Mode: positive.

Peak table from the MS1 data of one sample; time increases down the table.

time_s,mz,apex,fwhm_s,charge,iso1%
980,186.147,1.8e1,6,-,-
981,646.619,6.7e1,22,1,55
981,577.552,3.9e1,3,-,-
981,520.477,3.3e1,5,-,-
981,555.565,2.7e1,8,-,-
981,689.677,2.7e1,5,-,-
981,103.957,2.5e1,38,-,-
981,634.622,7.9e1,47,-,-
981,567.566,5.0e1,7,-,-
981,686.650,4.1e1,12,-,-
981,570.589,3.9e1,16,-,-
981,643.584,3.6e1,5,-,-
981,523.496,2.5e1,8,-,-
981,679.672,2.5e1,6,-,-
981,685.641,2.4e1,3,-,-
982,568.579,7.3e1,8,-,-
982,560.517,3.9e1,11,-,-
982,691.680,2.2e1,3,-,-
982,525.521,2.1e1,5,-,-
982,604.582,7.5e1,8,-,-
982,610.622,7.2e1,15,-,-
982,548.515,4.7e1,36,-,-
982,413.269,4.2e1,9,-,-
982,441.308,3.9e1,3,-,-
982,586.535,3.3e1,7,-,-
982,539.525,3.2e1,4,-,-
982,549.509,3.0e1,8,-,-
982,643.595,2.9e1,12,-,-
982,669.610,2.9e1,9,-,-
982,547.494,2.6e1,15,-,-
983,552.544,7.7e1,26,1,53
983,550.528,6.8e1,25,1,58
983,664.675,5.0e1,5,-,-
983,649.637,4.3e1,11,-,-
983,692.683,4.1e1,7,-,-
983,631.586,3.9e1,7,-,-
983,654.622,3.8e1,5,-,-
983,146.983,3.6e1,29,-,-
983,615.550,3.0e1,4,-,-
983,136.022,2.7e1,5,-,-
983,624.195,2.6e1,5,-,-
983,541.548,2.5e1,5,-,-
983,182.193,2.3e1,5,-,-
983,752.706,2.2e1,8,-,-
983,595.598,5.2e1,17,-,-
983,536.516,4.5e1,5,-,-
983,614.557,3.9e1,3,-,-
983,615.143,2.9e1,11,-,-
984,651.657,4.0e1,7,-,-
984,143.960,2.6e1,11,-,-
984,573.511,2.4e1,5,-,-
984,712.662,2.3e1,4,-,-
984,673.629,2.2e1,2,-,-
984,468.453,1.9e1,7,-,-
984,568.573,8.3e1,8,-,-
984,611.184,8.0e1,10,-,-
984,562.528,5.3e1,15,-,-
984,336.329,4.9e1,6,-,-
984,678.684,4.6e1,5,-,-
984,647.620,4.5e1,6,-,-
984,722.386,4.0e1,2,-,-
984,688.668,3.6e1,3,-,-
984,638.215,3.4e1,6,-,-
984,645.609,3.4e1,6,-,-
984,586.520,2.8e1,4,-,-
985,604.573,7.8e1,40,-,-
985,612.182,5.2e1,8,1,56
985,553.541,3.8e1,3,-,-
985,559.486,2.7e1,6,-,-
985,566.565,8.3e1,8,-,-
985,638.644,5.9e1,5,-,-
985,619.595,4.4e1,6,-,-
985,560.506,3.6e1,3,-,-
985,653.686,2.6e1,5,-,-
986,576.547,6.7e1,35,-,-
986,793.563,3.4e1,5,-,-
986,542.562,2.3e1,13,-,-
986,736.698,2.3e1,5,-,-
986,620.612,7.9e1,4,-,-
986,650.654,6.0e1,10,-,-
986,642.598,3.5e1,3,-,-
986,494.462,2.8e1,5,-,-
986,675.657,2.8e1,7,-,-
986,732.716,2.6e1,4,-,-
986,687.633,2.2e1,4,-,-
986,482.469,2.1e1,3,-,-
986,626.194,2.1e1,3,-,-
986,794.556,2.0e1,4,-,-
986,397.292,1.8e1,4,-,-
987,567.569,4.1e1,8,-,-
987,624.194,3.7e1,4,-,-
987,621.428,3.2e1,9,-,-
987,639.653,3.0e1,3,-,-
987,532.481,2.6e1,10,-,-
987,482.462,2.1e1,4,-,-
987,676.662,4.7e1,7,-,-
987,617.565,4.4e1,3,-,-
987,644.613,4.3e1,4,-,-
987,628.570,4.1e1,9,-,-
987,670.616,4.0e1,22,-,-
987,601.537,3.4e1,6,-,-
987,577.544,3.3e1,5,-,-
987,551.519,3.2e1,6,-,-
987,520.488,3.1e1,6,-,-
987,103.954,2.3e1,4,-,-
987,625.187,2.2e1,3,-,-
988,579.566,4.7e1,3,-,-
988,749.522,4.2e1,3,-,-
988,265.961,4.2e1,7,-,-
988,588.536,3.8e1,3,-,-
988,589.546,3.7e1,4,-,-
988,657.604,3.5e1,4,-,-
988,572.509,2.6e1,5,-,-
988,573.501,1.9e1,5,-,-
988,813.507,7.6e1,3,1,51
988,610.618,6.6e1,8,-,-
988,540.547,5.7e1,9,-,-
988,661.626,3.6e1,9,-,-
988,583.603,2.9e1,6,-,-
988,186.147,2.5e1,4,-,-
988,158.966,2.3e1,8,-,-
989,674.649,5.3e1,20,-,-
989,526.529,4.7e1,29,-,-
989,705.525,4.3e1,3,-,-
989,569.579,4.2e1,4,-,-
989,273.163,3.8e1,9,-,-
989,659.621,3.6e1,5,-,-
989,535.489,2.9e1,6,-,-
989,506.468,2.5e1,3,-,-
989,726.678,2.3e1,11,-,-
989,641.569,2.3e1,8,-,-
989,484.490,2.0e1,6,-,-
989,527.539,2.0e1,6,-,-
989,704.679,3.7e1,6,-,-
989,600.555,3.5e1,4,-,-
989,586.531,3.3e1,5,-,-
989,691.693,2.0e1,5,-,-
989,143.963,1.9e1,3,-,-
990,580.578,8.5e1,6,-,-
990,631.584,5.4e1,5,-,-
990,613.535,2.6e1,4,-,-
990,671.625,2.4e1,8,-,-
990,705.707,2.3e1,4,-,-
990,636.633,7.2e1,7,-,-
991,636.641,7.3e1,14,-,-
991,578.556,7.0e1,5,-,-
991,656.603,5.0e1,19,-,-
991,661.488,4.5e1,3,-,-
991,609.614,4.3e1,4,-,-
991,673.641,3.8e1,4,-,-
991,566.562,8.0e1,14,-,-
991,325.332,5.9e1,3,-,-
991,678.680,5.6e1,6,-,-
991,633.599,5.0e1,14,-,-
991,644.603,4.9e1,10,-,-
991,574.537,3.6e1,9,-,-
991,573.512,2.7e1,4,-,-
992,621.606,4.7e1,17,-,-
992,614.535,3.9e1,4,-,-
992,645.597,3.8e1,9,-,-
992,584.613,3.2e1,6,-,-
992,419.314,2.0e1,13,-,-
992,607.590,5.9e1,27,-,-
992,638.652,5.2e1,5,-,-
992,605.575,4.8e1,4,-,-
992,536.510,3.8e1,5,-,-
992,718.706,3.3e1,6,-,-
992,229.139,3.0e1,7,-,-
992,158.962,3.0e1,11,-,-
992,724.685,2.2e1,5,-,-
992,626.534,2.2e1,5,-,-
992,528.541,2.2e1,5,-,-
992,937.587,2.0e1,7,-,-
993,634.627,7.8e1,16,-,-
993,568.581,6.3e1,12,-,-
993,616.574,6.0e1,17,-,-
993,660.628,5.2e1,4,-,-
993,658.628,4.8e1,6,-,-
993,674.643,4.6e1,8,-,-
993,672.638,4.1e1,9,-,-
993,577.552,3.6e1,6,-,-
993,714.680,3.2e1,12,-,-
993,229.143,3.1e1,14,-,-
993,588.544,5.0e1,6,-,-
993,591.556,4.9e1,8,-,-
993,601.531,3.3e1,6,-,-
993,569.574,3.3e1,8,-,-
993,572.515,3.2e1,9,-,-
993,597.608,2.8e1,5,-,-
994,610.611,6.5e1,6,-,-
994,554.568,5.0e1,4,-,-
994,581.570,4.8e1,11,-,-
994,663.640,4.0e1,6,-,-
994,441.302,3.9e1,3,-,-
994,661.632,3.5e1,7,-,-
994,556.577,2.5e1,6,-,-
994,457.315,2.0e1,4,-,-
995,648.633,7.3e1,26,-,-
995,273.170,4.3e1,9,-,-
995,673.631,3.2e1,4,-,-
